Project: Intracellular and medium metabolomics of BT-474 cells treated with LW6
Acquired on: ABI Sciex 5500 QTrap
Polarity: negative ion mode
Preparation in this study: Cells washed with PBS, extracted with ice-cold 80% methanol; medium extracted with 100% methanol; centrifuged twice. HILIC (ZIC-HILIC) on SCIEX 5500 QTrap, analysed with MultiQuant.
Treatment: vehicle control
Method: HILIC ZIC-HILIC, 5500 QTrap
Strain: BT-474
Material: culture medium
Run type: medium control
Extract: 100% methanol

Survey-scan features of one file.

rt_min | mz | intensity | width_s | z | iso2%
1.29 | 78.960 | 2.4e2 | 15 | - | -
1.34 | 227.202 | 1.1e4 | 13 | - | -
1.38 | 253.217 | 2.0e4 | 17 | - | -
1.39 | 255.230 | 1.1e5 | 28 | - | -
1.39 | 269.249 | 1.3e4 | 19 | - | -
1.41 | 93.035 | 2.0e3 | 7 | - | -
1.48 | 143.108 | 1.1e5 | 10 | - | -
1.65 | 78.960 | 3.2e2 | 6 | - | -
1.74 | 93.035 | 9.7e5 | 7 | - | -
1.74 | 195.045 | 6.3e5 | 7 | - | -
2.40 | 87.009 | 1.2e3 | 5 | - | -
2.42 | 78.960 | 4.0e2 | 5 | - | -
2.53 | 88.052 | 1.4e4 | 33 | - | -
2.72 | 73.030 | 4.6e4 | 50 | - | -
3.19 | 87.009 | 5.8e3 | 13 | - | -
3.21 | 71.014 | 6.9e3 | 12 | - | -
3.33 | 44.998 | 1.1e6 | 120 | - | -
3.62 | 87.009 | 4.9e2 | 9 | - | -
3.62 | 78.960 | 1.6e2 | 8 | - | -
3.79 | 147.045 | 6.8e5 | 11 | - | -
4.04 | 78.960 | 3.1e2 | 6 | - | -
4.09 | 87.009 | 8.2e2 | 5 | - | -
4.32 | 408.011 | 6.5e1 | 15 | - | -
4.43 | 408.011 | 6.5e1 | 15 | - | -
4.49 | 78.960 | 3.1e2 | 5 | - | -
4.67 | 78.960 | 3.6e2 | 6 | - | -
4.70 | 408.011 | 6.5e1 | 15 | - | -
4.74 | 120.012 | 5.3e4 | 3 | - | -
4.77 | 78.960 | 4.3e2 | 8 | - | -
4.86 | 120.012 | 3.2e4 | 3 | - | -
4.90 | 78.960 | 5.4e2 | 6 | - | -
4.92 | 78.960 | 3.1e2 | 4 | - | -
5.29 | 120.012 | 4.6e4 | 4 | - | -
5.44 | 78.960 | 3.0e2 | 4 | - | -
5.58 | 78.960 | 4.4e2 | 17 | - | -
5.78 | 120.012 | 9.7e4 | 4 | - | -
5.78 | 79.957 | 8.0e2 | 8 | - | -
5.94 | 99.009 | 2.6e3 | 36 | - | -
5.96 | 120.012 | 8.9e4 | 4 | - | -
6.09 | 88.040 | 1.4e4 | 43 | - | -
